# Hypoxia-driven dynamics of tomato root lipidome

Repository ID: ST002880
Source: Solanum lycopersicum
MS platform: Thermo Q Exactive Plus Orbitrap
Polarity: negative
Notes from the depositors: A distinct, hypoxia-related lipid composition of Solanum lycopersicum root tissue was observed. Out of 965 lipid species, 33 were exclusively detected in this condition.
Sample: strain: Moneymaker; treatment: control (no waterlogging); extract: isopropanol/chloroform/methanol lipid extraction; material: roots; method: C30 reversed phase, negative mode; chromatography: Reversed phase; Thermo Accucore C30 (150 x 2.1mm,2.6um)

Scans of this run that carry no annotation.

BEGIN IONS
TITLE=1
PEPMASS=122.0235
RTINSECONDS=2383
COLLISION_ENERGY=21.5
71.040 16
71.044 28
71.048 17
94.028 30
122.024 100
END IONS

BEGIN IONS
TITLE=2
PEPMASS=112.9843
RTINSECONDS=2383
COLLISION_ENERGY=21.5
68.994 100
112.984 10
END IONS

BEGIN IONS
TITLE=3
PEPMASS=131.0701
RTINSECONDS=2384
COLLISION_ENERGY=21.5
68.975 3
71.041 10
71.046 6
71.049 4
85.064 6
87.044 23
98.938 5
99.924 33
113.925 100
131.070 14
END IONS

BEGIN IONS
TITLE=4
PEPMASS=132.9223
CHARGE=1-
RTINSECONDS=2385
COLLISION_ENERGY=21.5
100.932 8
115.919 100
116.920 4
132.922 21
END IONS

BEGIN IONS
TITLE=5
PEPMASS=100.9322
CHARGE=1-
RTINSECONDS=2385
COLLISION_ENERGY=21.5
83.929 1
100.932 100
END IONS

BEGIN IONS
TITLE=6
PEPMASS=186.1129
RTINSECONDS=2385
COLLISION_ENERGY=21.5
51.975 4
70.898 16
125.096 62
127.888 5
139.889 4
142.897 14
158.892 23
186.113 100
END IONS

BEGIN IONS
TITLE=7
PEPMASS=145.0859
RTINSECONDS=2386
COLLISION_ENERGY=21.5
71.040 3
99.924 6
100.932 81
101.932 9
115.919 100
116.919 11
116.927 5
END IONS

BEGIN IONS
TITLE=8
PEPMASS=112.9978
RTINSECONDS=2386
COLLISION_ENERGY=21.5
68.994 100
END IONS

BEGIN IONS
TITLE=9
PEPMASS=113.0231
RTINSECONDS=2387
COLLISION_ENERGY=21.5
68.994 100
END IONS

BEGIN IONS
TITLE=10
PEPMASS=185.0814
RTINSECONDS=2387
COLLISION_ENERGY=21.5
71.042 26
71.046 14
71.049 12
85.880 8
99.924 15
123.080 8
125.096 21
140.899 73
141.091 62
156.894 100
185.081 39
END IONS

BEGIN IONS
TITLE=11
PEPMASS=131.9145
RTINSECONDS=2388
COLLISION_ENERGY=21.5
70.053 4
99.924 8
100.932 6
115.919 100
END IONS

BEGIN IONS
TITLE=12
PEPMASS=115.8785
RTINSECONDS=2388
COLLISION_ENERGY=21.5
99.924 100
115.882 4
END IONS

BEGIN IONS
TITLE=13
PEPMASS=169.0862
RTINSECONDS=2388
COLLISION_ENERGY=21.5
71.049 11
97.065 8
123.080 7
125.096 100
169.086 42
END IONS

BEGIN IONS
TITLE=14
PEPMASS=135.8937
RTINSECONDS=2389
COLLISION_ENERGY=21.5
70.987 19
70.991 8
99.924 6
135.894 100
END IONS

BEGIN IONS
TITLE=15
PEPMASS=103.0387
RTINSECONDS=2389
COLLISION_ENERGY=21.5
56.036 14
57.033 88
59.012 19
71.036 15
71.042 48
71.046 32
71.049 20
94.993 15
99.924 37
100.925 100
103.039 62
END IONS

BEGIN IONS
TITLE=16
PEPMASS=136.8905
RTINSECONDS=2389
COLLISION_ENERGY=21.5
69.952 12
69.956 4
93.033 10
136.891 100
END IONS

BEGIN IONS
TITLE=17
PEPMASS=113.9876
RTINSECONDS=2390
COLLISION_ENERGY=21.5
68.994 68
69.998 65
71.028 20
97.930 100
113.987 9
END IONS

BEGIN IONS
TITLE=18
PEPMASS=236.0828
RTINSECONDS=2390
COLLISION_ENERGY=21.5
91.930 23
97.993 11
98.000 11
99.032 10
101.134 13
103.919 44
104.927 13
107.925 13
145.929 26
160.831 11
174.008 20
176.024 76
178.040 100
236.083 22
END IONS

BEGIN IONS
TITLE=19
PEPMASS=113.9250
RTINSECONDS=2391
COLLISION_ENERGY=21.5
68.994 10
69.998 10
70.028 1
71.013 1
81.080 1
97.930 12
113.925 100
END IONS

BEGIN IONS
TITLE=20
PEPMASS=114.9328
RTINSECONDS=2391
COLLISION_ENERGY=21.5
68.994 5
70.039 2
70.043 8
97.930 8
99.924 81
114.933 100
END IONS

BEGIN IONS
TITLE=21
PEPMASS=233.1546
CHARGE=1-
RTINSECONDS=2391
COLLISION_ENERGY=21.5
61.008 1
156.103 1
188.941 2
200.938 1
203.011 1
233.154 100
END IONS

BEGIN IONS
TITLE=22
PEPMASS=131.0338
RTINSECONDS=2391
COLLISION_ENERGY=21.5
85.065 5
87.044 18
98.938 6
99.925 22
113.925 100
131.033 8
END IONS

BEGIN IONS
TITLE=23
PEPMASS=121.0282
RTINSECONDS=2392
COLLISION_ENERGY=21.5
50.163 4
70.076 44
102.344 4
121.028 100
END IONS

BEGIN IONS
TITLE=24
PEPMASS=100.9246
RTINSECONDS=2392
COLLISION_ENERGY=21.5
70.020 9
100.925 100
END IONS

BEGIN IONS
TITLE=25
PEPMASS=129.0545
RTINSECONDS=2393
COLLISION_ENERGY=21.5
69.078 11
70.930 23
70.934 60
84.984 100
85.028 22
97.930 17
99.924 74
100.924 14
129.054 16
END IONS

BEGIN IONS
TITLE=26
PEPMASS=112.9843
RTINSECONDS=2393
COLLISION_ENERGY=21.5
68.994 100
112.984 9
END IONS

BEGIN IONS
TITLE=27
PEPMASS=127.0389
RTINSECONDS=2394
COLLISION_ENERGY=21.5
83.049 100
127.039 50
END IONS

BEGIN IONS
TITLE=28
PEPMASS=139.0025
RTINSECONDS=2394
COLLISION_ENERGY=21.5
71.039 100
71.044 51
71.047 54
72.971 27
95.049 32
111.007 78
139.004 52
END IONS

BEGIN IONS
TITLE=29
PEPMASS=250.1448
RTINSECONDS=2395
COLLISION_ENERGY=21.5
68.007 2
70.937 11
95.893 3
103.919 7
194.801 3
250.145 100
END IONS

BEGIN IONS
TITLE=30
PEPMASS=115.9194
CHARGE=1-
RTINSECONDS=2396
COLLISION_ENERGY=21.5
99.924 11
115.919 100
END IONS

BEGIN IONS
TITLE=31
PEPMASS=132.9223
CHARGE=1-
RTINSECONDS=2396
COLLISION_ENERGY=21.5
100.932 9
115.919 100
116.920 5
132.922 18
END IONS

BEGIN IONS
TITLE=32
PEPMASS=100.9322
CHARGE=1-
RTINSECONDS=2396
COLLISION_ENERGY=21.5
71.068 1
83.930 1
100.932 100
END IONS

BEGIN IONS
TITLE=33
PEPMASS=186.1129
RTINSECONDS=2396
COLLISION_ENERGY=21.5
57.027 3
67.009 3
72.938 3
86.966 3
125.096 50
142.897 15
158.892 17
186.113 100
END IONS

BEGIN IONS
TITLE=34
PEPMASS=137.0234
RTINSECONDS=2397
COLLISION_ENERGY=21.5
93.033 100
108.020 15
109.028 14
137.024 97
END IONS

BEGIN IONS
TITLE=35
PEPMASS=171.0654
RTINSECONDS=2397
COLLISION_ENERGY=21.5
71.039 26
71.044 35
71.048 27
77.015 12
127.075 100
127.111 18
171.065 64
END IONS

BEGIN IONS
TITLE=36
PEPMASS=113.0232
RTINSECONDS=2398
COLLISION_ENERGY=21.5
68.994 100
END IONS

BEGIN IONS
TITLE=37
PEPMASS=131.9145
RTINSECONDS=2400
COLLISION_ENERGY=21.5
70.052 5
99.924 7
100.932 6
115.919 100
END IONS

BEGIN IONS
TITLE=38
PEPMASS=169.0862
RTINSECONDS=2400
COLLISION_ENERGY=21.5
71.049 11
125.059 8
125.096 100
134.965 5
169.086 42
END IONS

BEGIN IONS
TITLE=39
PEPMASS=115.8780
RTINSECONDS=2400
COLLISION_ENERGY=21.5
70.235 13
99.924 100
115.880 6
END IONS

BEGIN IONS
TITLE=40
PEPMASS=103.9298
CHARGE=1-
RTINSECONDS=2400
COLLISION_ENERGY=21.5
71.039 100
71.044 84
71.048 59
101.923 65
END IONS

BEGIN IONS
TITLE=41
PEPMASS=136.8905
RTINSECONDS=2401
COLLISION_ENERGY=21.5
83.922 2
93.033 9
99.924 2
136.891 100
END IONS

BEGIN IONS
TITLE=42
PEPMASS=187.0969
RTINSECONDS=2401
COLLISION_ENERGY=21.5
69.953 22
97.064 2
99.924 4
113.925 5
115.919 4
117.094 2
117.962 2
125.096 49
126.099 2
142.897 11
143.898 11
158.892 16
159.893 16
169.087 3
187.097 100
END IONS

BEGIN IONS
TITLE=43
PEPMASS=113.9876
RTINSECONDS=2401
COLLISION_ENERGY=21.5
68.994 79
69.998 75
97.930 100
113.988 10
END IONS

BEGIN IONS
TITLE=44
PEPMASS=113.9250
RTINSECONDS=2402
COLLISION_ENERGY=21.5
68.994 9
69.998 10
71.079 1
97.930 12
113.925 100
END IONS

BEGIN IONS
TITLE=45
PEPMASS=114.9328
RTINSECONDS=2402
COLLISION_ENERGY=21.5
68.994 5
97.930 10
99.924 91
114.933 100
END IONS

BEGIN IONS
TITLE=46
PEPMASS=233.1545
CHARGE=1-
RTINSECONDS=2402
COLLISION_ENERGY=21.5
83.049 1
133.164 1
188.942 1
233.154 100
END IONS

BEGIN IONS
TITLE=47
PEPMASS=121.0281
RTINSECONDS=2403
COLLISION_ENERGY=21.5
82.108 4
100.924 4
121.028 100
END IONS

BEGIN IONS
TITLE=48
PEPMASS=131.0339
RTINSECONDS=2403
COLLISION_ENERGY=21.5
61.939 3
70.019 30
85.065 7
87.044 21
98.938 8
99.924 33
113.925 100
131.034 10
END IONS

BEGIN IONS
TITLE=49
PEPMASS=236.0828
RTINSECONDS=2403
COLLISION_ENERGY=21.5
87.924 17
91.930 29
103.919 40
137.862 11
145.930 21
155.133 10
174.008 24
176.024 90
178.040 100
190.928 22
200.852 11
204.261 11
217.050 10
234.191 12
236.082 30
END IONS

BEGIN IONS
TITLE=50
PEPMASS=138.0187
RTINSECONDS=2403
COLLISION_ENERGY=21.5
79.922 4
108.020 7
108.146 4
138.018 100
END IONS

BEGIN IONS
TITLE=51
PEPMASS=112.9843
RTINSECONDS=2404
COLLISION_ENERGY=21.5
68.994 100
112.984 10
END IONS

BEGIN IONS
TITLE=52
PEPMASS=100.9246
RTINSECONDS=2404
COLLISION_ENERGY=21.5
70.020 9
83.929 2
100.925 100
END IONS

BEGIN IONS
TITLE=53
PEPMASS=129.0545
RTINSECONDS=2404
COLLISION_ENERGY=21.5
70.901 77
84.984 75
85.028 35
99.924 100
129.054 18
END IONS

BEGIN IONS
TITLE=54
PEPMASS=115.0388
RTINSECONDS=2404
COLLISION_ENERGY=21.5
68.994 4
71.043 3
97.930 8
99.924 100
END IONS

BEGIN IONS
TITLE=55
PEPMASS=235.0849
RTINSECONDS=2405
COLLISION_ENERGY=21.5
90.932 99
103.919 45
106.927 50
134.894 62
145.015 89
146.959 91
150.025 37
178.040 56
197.181 35
199.851 100
216.164 35
END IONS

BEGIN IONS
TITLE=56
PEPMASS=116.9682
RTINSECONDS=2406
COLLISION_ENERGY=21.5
99.924 100
100.924 16
116.968 7
END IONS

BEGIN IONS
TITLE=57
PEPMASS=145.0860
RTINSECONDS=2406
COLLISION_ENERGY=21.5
99.924 6
100.932 88
101.059 2
101.932 10
115.919 100
116.919 13
116.927 5
END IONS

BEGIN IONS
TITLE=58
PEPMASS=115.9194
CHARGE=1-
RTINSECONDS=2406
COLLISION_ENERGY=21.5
70.415 1
99.924 11
115.919 100
END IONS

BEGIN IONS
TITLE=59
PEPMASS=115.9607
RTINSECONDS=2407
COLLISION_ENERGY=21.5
69.917 5
99.924 100
115.957 4
END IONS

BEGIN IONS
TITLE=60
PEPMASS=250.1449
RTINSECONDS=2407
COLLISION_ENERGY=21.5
103.919 5
140.847 2
157.014 3
204.981 3
205.969 3
207.041 2
250.145 100
END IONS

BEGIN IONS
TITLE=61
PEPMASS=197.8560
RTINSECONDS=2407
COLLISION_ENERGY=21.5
154.894 5
166.891 5
181.996 4
197.856 100
END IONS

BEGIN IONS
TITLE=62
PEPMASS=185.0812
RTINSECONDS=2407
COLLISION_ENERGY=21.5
70.882 39
99.924 19
103.889 9
116.927 9
125.096 15
140.899 67
141.053 12
141.091 73
144.850 8
156.894 100
177.878 8
185.081 62
END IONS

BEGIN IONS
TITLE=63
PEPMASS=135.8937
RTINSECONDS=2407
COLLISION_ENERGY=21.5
53.013 5
71.038 9
71.044 14
71.047 11
71.050 6
88.961 5
99.924 6
124.040 5
135.894 100
END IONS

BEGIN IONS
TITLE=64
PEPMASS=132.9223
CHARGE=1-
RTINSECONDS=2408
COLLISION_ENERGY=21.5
100.932 8
115.919 100
116.920 5
132.922 19
END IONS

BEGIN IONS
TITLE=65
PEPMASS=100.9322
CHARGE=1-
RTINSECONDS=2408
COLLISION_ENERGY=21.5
99.924 27
100.898 1
100.925 22
100.932 100
100.963 1
END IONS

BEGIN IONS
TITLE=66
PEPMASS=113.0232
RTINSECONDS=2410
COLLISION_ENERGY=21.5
68.994 100
END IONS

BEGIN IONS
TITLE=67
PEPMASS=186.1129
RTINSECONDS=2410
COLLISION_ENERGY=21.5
99.924 4
125.096 41
142.897 7
158.892 15
186.113 100
END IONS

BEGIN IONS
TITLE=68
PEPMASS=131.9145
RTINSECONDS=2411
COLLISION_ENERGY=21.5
99.924 6
100.932 6
115.919 100
END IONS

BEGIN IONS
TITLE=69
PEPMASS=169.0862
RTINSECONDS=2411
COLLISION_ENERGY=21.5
71.013 22
71.049 12
125.060 7
125.096 100
169.086 51
END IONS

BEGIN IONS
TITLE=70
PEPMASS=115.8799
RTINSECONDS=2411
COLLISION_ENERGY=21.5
70.074 9
70.079 7
99.924 100
END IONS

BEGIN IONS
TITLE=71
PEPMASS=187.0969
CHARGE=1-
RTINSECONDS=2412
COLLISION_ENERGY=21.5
66.966 3
69.954 24
77.927 2
116.928 4
125.096 52
126.099 4
142.897 10
143.898 13
158.893 15
159.893 24
169.086 3
176.218 3
187.097 100
END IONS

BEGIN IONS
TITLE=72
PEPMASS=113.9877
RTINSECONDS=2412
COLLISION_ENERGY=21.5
68.994 77
69.998 70
97.930 100
113.988 15
END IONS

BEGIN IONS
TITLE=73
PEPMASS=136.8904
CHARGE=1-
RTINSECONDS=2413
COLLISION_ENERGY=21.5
93.033 7
93.045 1
101.089 1
120.896 1
136.891 100
END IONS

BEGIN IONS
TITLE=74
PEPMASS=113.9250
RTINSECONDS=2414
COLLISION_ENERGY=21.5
68.994 10
69.998 11
81.929 1
97.930 12
113.925 100
END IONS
